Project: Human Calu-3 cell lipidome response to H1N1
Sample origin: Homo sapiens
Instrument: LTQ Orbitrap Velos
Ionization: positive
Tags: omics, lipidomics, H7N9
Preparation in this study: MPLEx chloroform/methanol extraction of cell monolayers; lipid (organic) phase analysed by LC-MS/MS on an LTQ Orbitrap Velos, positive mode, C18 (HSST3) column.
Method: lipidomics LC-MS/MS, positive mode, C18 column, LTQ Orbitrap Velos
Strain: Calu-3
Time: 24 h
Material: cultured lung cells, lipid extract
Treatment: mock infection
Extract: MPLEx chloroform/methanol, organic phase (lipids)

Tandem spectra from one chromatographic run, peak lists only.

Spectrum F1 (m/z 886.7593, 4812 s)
183.9724  100.0% / 185.0392  10.2% / 186.0228  9.6% /
703.7935  6.0% / 799.4550  7.8% / 826.6023  21.0% /
850.7532  11.7% / 868.6034  30.8% / 869.7095  13.6% /
877.5868  6.9%

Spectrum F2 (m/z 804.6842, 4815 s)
183.9824  100.0% / 185.0553  3.8% / 566.6720  2.2% /
591.3317  4.8% / 621.5057  2.4% / 745.5811  3.6% /
761.7617  2.7% / 786.8138  5.1% / 787.7463  5.4%

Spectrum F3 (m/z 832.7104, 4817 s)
183.9982  100.0% / 185.0029  8.5% / 186.0652  3.7% /
355.1699  3.7% / 745.6564  2.4% / 772.5717  4.9% /
773.7097  3.3% / 814.5978  9.2% / 815.3984  3.6%

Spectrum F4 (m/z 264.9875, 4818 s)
221.9926  8.1% / 222.9766  100.0% / 223.9781  55.3% /
224.9788  20.3% / 247.9719  3.6% / 264.9870  81.9%

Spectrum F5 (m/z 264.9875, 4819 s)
163.1216  11.1% / 180.9614  5.8% / 192.1568  4.6% /
205.1113  17.6% / 207.1171  6.4% / 219.1952  6.5% /
223.0806  5.4% / 246.2430  13.9% / 247.1460  100.0% /
248.1432  14.8%

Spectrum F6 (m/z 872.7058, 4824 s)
184.0079  100.0% / 492.3970  8.1% / 575.6353  9.7% /
599.4734  5.6% / 687.6503  12.5% / 812.5164  9.1% /
813.6759  11.1% / 854.5164  20.7% / 855.3877  15.3% /
855.9912  16.1%

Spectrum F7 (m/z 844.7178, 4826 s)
183.9688  100.0% / 185.0119  4.9% / 464.5078  5.0% /
584.8662  3.1% / 659.6615  11.9% / 703.9366  2.1% /
785.5583  10.8% / 786.2969  5.7% / 826.6223  19.5% /
827.8810  2.5%

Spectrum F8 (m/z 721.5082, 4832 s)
184.0294  100.0% / 437.4051  8.3% / 579.5327  10.2% /
594.4808  8.8% / 661.5277  17.2% / 662.6895  13.5% /
665.3812  9.0% / 702.5919  12.0% / 703.6945  8.8% /
712.0345  16.2%

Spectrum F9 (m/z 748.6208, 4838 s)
183.9810  72.1% / 185.1298  6.1% / 607.6141  4.8% /
625.8553  4.4% / 688.5494  9.7% / 705.4963  4.9% /
710.0393  3.9% / 729.8269  7.3% / 730.8392  8.2% /
748.6316  100.0%

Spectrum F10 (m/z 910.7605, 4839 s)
183.9503  79.8% / 625.5471  21.4% / 627.7515  39.3% /
628.5090  38.5% / 727.7181  33.8% / 850.6217  58.7% /
851.7915  100.0% / 852.6261  53.6% / 892.5601  55.6% /
893.4658  34.3%

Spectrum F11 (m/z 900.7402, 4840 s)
183.9853  100.0% / 601.4871  58.3% / 602.2800  13.8% /
603.5630  30.2% / 621.5919  13.7% / 840.7880  25.8% /
841.6377  83.3% / 842.4587  13.7% / 882.6731  37.2% /
883.7048  65.6%

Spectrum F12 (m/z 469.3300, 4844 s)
329.2527  100.0% / 330.2654  14.2% / 409.3066  68.5% /
410.3401  32.0% / 451.3398  74.2% / 452.4373  72.3% /
460.4475  18.6%

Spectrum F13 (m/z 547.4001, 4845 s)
305.1378  100.0% / 323.2103  19.2% / 379.3144  3.4% /
417.2104  8.7% / 435.2657  60.8% / 487.2424  13.5% /
489.1834  3.2% / 529.4330  33.7% / 530.4140  60.6% /
538.7246  7.8%

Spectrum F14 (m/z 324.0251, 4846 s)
180.0792  4.8% / 262.9721  6.7% / 263.9380  100.0% /
265.0799  52.4% / 280.1646  6.2% / 281.1826  3.4% /
282.1434  3.8% / 305.3223  25.0% / 306.1582  27.0% /
307.1728  11.7%

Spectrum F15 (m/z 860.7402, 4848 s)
184.0089  100.0% / 185.0068  31.8% / 757.0143  4.6% /
800.5918  7.8% / 801.6965  4.0% / 830.1689  5.9% /
839.6042  3.8% / 842.5125  23.4% / 843.5645  16.9% /
851.3206  6.2%

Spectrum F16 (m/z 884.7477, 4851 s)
183.9756  100.0% / 627.5829  2.2% / 628.5856  3.3% /
824.4261  5.3% / 825.7053  4.9% / 866.6429  6.8%

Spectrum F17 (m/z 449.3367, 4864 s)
141.1273  10.9% / 289.1743  9.8% / 290.0706  14.2% /
291.3108  23.4% / 389.0507  25.4% / 391.0379  31.1% /
407.1142  9.5% / 431.3120  100.0% / 432.2936  21.7% /
433.0051  9.6%

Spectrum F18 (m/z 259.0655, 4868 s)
147.0542  9.5% / 175.1501  21.4% / 199.1512  48.2% /
203.1432  18.2% / 213.1381  23.0% / 215.2216  8.7% /
217.1233  63.4% / 230.2935  29.1% / 241.1865  100.0% /
242.2067  19.4%

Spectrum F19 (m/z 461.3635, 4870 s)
141.1348  21.7% / 155.1701  13.6% / 289.0905  32.7% /
303.0708  38.2% / 307.3047  16.1% / 401.1986  53.8% /
403.2951  25.9% / 405.2723  13.8% / 443.3948  100.0% /
444.2520  61.0%

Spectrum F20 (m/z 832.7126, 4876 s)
183.9965  100.0% / 185.1302  8.9% / 186.1009  2.7% /
355.1236  5.5% / 745.5441  3.5% / 772.5917  4.3% /
773.6482  4.6% / 814.3779  5.0% / 815.8069  2.6% /
832.7229  31.4%

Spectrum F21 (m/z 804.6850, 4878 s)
183.9527  100.0% / 184.9956  5.2% / 186.0170  2.0% /
591.4288  6.2% / 745.6422  8.4% / 746.7141  4.0% /
761.7966  2.3% / 786.5656  5.8% / 787.4424  5.3% /
788.2230  2.4%

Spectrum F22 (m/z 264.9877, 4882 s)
221.9926  8.8% / 222.9766  100.0% / 223.9781  48.3% /
224.9789  13.9% / 247.9719  4.3% / 264.9870  79.0%

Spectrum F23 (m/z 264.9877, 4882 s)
181.0687  17.7% / 205.1540  15.0% / 206.8997  11.5% /
219.2323  19.7% / 222.1677  11.0% / 223.0274  9.9% /
229.2245  11.6% / 237.2438  7.1% / 246.3067  16.7% /
247.2094  100.0%

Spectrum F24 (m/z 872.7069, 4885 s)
183.9910  100.0% / 464.4984  8.7% / 492.3789  9.5% /
687.7544  18.9% / 749.6324  8.6% / 812.8807  11.9% /
813.6757  17.0% / 837.6208  8.3% / 854.4064  15.6% /
855.5343  35.1%

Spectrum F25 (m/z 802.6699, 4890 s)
184.0376  100.0% / 661.6788  3.4% / 743.4834  2.8% /
759.6232  2.7% / 784.6766  7.3%

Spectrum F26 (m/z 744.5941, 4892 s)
183.9552  52.7% / 504.4044  6.7% / 603.7555  9.1% /
682.0695  6.5% / 684.5408  25.0% / 685.4447  10.2% /
698.7279  4.9% / 726.0828  18.9% / 727.1021  12.6% /
744.5977  100.0%

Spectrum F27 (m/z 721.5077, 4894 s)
184.0460  100.0% / 505.2945  10.5% / 594.4102  12.1% /
595.6603  12.6% / 660.7604  9.1% / 661.5930  17.2% /
677.5977  12.3% / 702.7482  17.4% / 703.6133  28.4% /
704.6967  14.7%

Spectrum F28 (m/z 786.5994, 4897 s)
183.9691  100.0% / 392.3563  3.9% / 504.4850  5.2% /
545.9324  3.6% / 726.4536  4.1% / 727.5127  6.3% /
728.5879  3.5% / 751.4712  3.4% / 768.6754  9.9% /
769.6855  9.6%

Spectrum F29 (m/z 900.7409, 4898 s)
184.1175  100.0% / 185.0354  8.0% / 492.4567  9.1% /
520.5415  10.1% / 601.5535  37.2% / 603.5677  25.5% /
621.6334  8.0% / 841.6772  79.9% / 882.7836  33.8% /
883.7850  68.0%

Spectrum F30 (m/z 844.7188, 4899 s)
184.0293  100.0% / 464.4671  14.1% / 574.7390  3.8% /
659.7437  11.5% / 784.6278  5.7% / 785.6375  23.0% /
801.9674  5.1% / 808.9054  5.0% / 812.2472  4.5% /
826.7328  22.9%

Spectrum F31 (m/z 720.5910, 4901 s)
183.9971  100.0% / 574.6126  37.1% / 580.4351  32.9% /
660.2480  30.6% / 661.3560  38.8% / 662.7206  36.8% /
676.4060  27.5% / 701.7040  49.8% / 702.5516  92.5% /
703.5470  44.3%

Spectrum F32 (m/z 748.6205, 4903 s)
183.9954  100.0% / 185.0136  23.1% / 364.2999  9.3% /
390.2100  7.2% / 705.7969  8.4% / 712.1693  7.7% /
729.6729  9.4% / 730.3774  30.7% / 731.2950  10.6% /
737.6223  10.3%

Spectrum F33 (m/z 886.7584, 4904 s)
184.0239  100.0% / 185.0924  19.0% / 186.0979  6.8% /
823.5585  5.2% / 826.6514  15.0% / 827.6123  6.3% /
850.6866  5.0% / 868.6093  21.7% / 869.4934  10.8% /
877.9001  5.3%

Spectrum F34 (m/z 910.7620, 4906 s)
184.0232  63.4% / 625.7944  25.6% / 627.5677  41.2% /
825.6986  54.8% / 850.5771  72.3% / 851.7101  100.0% /
852.7518  78.6% / 867.6088  27.4% / 892.5630  70.7% /
893.4867  42.9%

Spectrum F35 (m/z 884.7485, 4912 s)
183.9974  100.0% / 592.4608  2.5% / 824.5380  4.7% /
826.7308  2.8% / 866.3917  2.4% / 867.1157  2.2% /
867.7874  2.3%

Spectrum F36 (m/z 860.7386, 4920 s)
183.9579  100.0% / 185.0043  19.8% / 186.0679  10.6% /
578.2225  4.7% / 677.6404  5.9% / 773.7957  6.1% /
801.0919  6.5% / 801.7590  5.9% / 842.6652  12.9% /
843.6632  11.1%

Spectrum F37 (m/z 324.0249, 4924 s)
123.1103  3.7% / 254.2466  4.0% / 263.9336  100.0% /
264.9698  43.3% / 278.1986  3.2% / 281.2187  3.6% /
282.1603  4.1% / 305.2457  18.2% / 306.2363  21.2% /
307.1817  6.6%

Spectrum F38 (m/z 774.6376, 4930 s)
183.9708  100.0% / 482.3414  2.5% / 510.5165  3.8% /
546.4349  2.3% / 651.4628  2.6% / 710.4473  2.2% /
716.4884  5.4% / 731.6190  10.1% / 756.5781  14.3% /
757.4884  2.3%

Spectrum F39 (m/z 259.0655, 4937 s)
156.9560  18.9% / 159.1611  15.6% / 175.1896  16.2% /
185.0124  23.7% / 191.2198  19.2% / 199.1271  42.3% /
217.0220  36.3% / 227.1014  16.5% / 241.1746  100.0% /
242.0626  29.3%

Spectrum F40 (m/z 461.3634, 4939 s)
141.1585  19.1% / 155.0811  25.1% / 289.2610  30.9% /
303.2130  22.3% / 307.2114  18.5% / 401.1263  50.6% /
403.3012  32.3% / 443.3196  100.0% / 444.3541  55.0% /
452.3195  38.1%

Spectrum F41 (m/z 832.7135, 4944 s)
183.9595  100.0% / 185.0117  11.7% / 355.0785  3.4% /
649.6312  3.0% / 745.6135  3.1% / 772.5137  3.3% /
773.5912  7.0% / 774.5664  2.9% / 814.7123  4.8% /
815.4478  4.9%

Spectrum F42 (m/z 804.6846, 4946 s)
183.9902  100.0% / 185.0085  5.0% / 186.0661  2.7% /
591.3668  9.7% / 605.5208  2.8% / 745.5270  11.2% /
760.2806  3.8% / 761.6832  4.0% / 786.5044  11.6% /
787.4695  3.4%

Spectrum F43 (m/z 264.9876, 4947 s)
221.9925  8.3% / 222.9766  100.0% / 223.9781  47.4% /
224.9788  14.4% / 247.9720  4.1% / 264.9870  78.2%

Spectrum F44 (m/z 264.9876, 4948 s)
109.1258  10.6% / 163.1731  9.8% / 181.0602  9.3% /
205.1752  19.9% / 206.1533  7.0% / 218.1450  11.2% /
219.2085  7.9% / 221.2572  12.7% / 223.1632  14.4% /
247.2017  100.0%

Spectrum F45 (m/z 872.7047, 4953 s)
184.0522  80.5% / 490.4913  8.4% / 575.6291  7.4% /
599.5631  9.1% / 687.7458  21.8% / 813.6761  19.4% /
854.3029  11.3% / 855.0205  23.0% / 855.8324  33.6% /
872.7139  100.0%

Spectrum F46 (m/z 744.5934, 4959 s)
184.0429  100.0% / 461.2097  8.6% / 603.5496  16.2% /
656.6595  7.2% / 659.0735  9.3% / 684.6178  15.9% /
685.5485  26.1% / 714.3186  8.5% / 726.5398  37.6% /
727.4315  12.4%

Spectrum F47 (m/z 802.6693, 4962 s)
183.9921  100.0% / 482.4708  2.1% / 546.5493  2.6% /
742.6892  3.5% / 759.5387  4.0% / 766.9102  2.9% /
784.5614  5.5%

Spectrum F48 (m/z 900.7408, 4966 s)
183.9832  100.0% / 601.6080  26.8% / 603.6286  10.6% /
621.5105  10.5% / 636.5540  11.8% / 840.4414  13.9% /
841.7161  69.3% / 842.5354  9.2% / 882.6116  47.3% /
883.8640  46.7%

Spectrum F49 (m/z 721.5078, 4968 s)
184.0297  19.9% / 537.4882  7.2% / 637.1780  10.9% /
678.5845  16.3% / 679.2611  10.4% / 685.9436  9.0% /
686.5636  7.8% / 703.7227  9.1% / 704.4839  25.5% /
705.5157  100.0%

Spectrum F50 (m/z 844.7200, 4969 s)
183.9579  100.0% / 462.3572  4.4% / 464.3317  11.0% /
653.4499  4.6% / 659.7795  14.1% / 782.6360  7.2% /
784.6290  9.8% / 785.5657  26.0% / 786.3408  10.0% /
826.6464  11.2%

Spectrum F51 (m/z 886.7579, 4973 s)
183.9949  100.0% / 185.0912  16.4% / 504.4275  9.3% /
630.4679  6.5% / 799.7035  7.8% / 826.7402  8.1% /
827.9165  7.3% / 868.6652  36.6% / 869.6438  8.6% /
877.9708  6.1%

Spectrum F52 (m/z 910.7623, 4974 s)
183.9593  84.2% / 625.6063  15.6% / 627.5460  36.4% /
777.3027  16.3% / 825.7639  49.1% / 850.7092  63.2% /
851.7837  100.0% / 852.7740  76.6% / 892.6561  40.3% /
893.4089  33.7%

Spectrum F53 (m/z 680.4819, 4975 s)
410.2707  17.5% / 424.1771  21.4% / 499.3924  12.8% /
592.7079  16.3% / 595.1862  16.2% / 622.4824  15.2% /
624.4559  60.2% / 656.9081  20.9% / 662.2690  100.0% /
663.3804  28.6%

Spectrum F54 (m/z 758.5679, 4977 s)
183.9831  100.0% / 281.0168  24.2% / 341.0612  8.0% /
364.1930  13.8% / 392.3360  9.0% / 429.1631  15.2% /
503.1004  26.0% / 698.6331  8.7% / 740.6666  23.3% /
741.5793  9.8%

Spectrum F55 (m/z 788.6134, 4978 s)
184.0604  100.0% / 504.2982  4.5% / 647.5781  5.6% /
728.8140  16.8% / 729.6122  15.8% / 730.5143  5.4% /
745.5452  12.1% / 758.0411  4.7% / 770.6488  37.7% /
771.7056  15.7%

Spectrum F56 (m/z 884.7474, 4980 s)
183.9734  100.0% / 600.5703  2.2% / 602.4432  2.1% /
701.8273  4.3% / 797.9116  2.2% / 824.6923  7.2% /
825.7469  2.4% / 866.7659  5.5% / 867.6825  2.7%

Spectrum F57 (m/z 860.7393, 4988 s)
184.0039  100.0% / 185.0944  15.6% / 186.0580  4.3% /
578.4352  3.8% / 595.1914  3.3% / 675.7020  3.5% /
800.4805  5.0% / 801.6906  5.8% / 842.5817  8.3% /
843.7876  12.6%

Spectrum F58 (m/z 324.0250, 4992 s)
240.1509  4.6% / 263.9926  100.0% / 264.9929  48.0% /
266.2204  8.6% / 267.1927  4.3% / 280.2068  4.2% /
281.1943  4.2% / 305.2758  16.0% / 306.3094  36.7% /
315.0408  6.1%

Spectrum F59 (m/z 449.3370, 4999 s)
141.1340  13.2% / 290.3020  7.6% / 291.1160  11.2% /
388.9812  53.2% / 391.0540  25.1% / 406.1482  8.8% /
407.2451  12.1% / 413.4685  16.9% / 431.3007  100.0% /
432.1797  25.3%

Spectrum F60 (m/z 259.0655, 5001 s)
90.0373  12.9% / 159.1540  23.1% / 161.1945  13.1% /
198.1680  15.4% / 199.0726  40.6% / 213.2322  12.8% /
217.0608  81.4% / 231.2039  28.5% / 241.1454  100.0% /
242.2279  24.4%
